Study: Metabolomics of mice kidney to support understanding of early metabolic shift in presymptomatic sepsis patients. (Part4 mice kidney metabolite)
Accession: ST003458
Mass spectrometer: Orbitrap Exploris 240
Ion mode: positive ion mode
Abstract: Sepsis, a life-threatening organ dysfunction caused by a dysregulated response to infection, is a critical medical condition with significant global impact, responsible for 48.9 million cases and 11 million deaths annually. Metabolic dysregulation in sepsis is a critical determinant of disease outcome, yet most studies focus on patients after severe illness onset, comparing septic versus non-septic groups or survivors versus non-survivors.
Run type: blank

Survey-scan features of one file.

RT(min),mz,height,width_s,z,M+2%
8.69,187.133,7.8e4,6,-,-
8.69,565.567,6.8e4,18,-,-
8.69,369.261,6.6e4,3,-,-
8.69,89.964,6.3e4,15,-,-
8.69,106.086,5.7e4,5,-,-
8.70,181.159,2.0e5,4,-,-
8.70,404.277,1.4e5,3,-,-
8.70,163.148,1.2e5,3,-,-
8.70,518.812,8.3e4,12,-,-
8.70,287.269,7.7e4,13,-,-
8.70,281.173,6.7e4,4,-,-
8.70,313.329,6.7e4,5,-,-
8.71,325.249,7.4e4,3,-,-
8.71,587.367,7.0e4,12,-,-
8.71,403.233,6.5e4,4,-,-
8.71,326.147,6.3e4,11,-,-
8.71,331.889,5.7e4,5,-,-
8.72,219.174,3.2e5,11,-,-
8.72,499.314,9.7e4,9,-,-
8.72,686.440,7.9e4,15,-,-
8.72,469.296,7.8e4,6,-,-
8.72,521.328,7.7e4,12,-,-
8.72,89.085,5.8e4,3,-,-
8.73,485.811,2.9e5,3,-,-
8.73,294.920,2.3e5,4,-,-
8.73,186.185,2.0e5,3,-,-
8.73,330.300,1.6e5,3,-,-
8.73,507.793,1.4e5,4,-,-
8.73,221.190,1.3e5,7,-,-
8.73,424.364,7.7e4,11,-,-
8.73,98.079,6.6e4,13,-,-
8.74,288.253,1.9e5,4,-,-
8.74,392.288,8.3e4,26,-,-
8.74,315.135,6.5e4,5,-,-
8.74,281.211,5.3e4,4,-,-
8.75,279.204,3.7e5,3,-,-
8.75,353.266,3.6e5,60,-,-
8.75,163.075,3.3e5,3,-,-
8.75,332.292,1.9e5,5,-,-
8.75,193.122,1.6e5,4,-,-
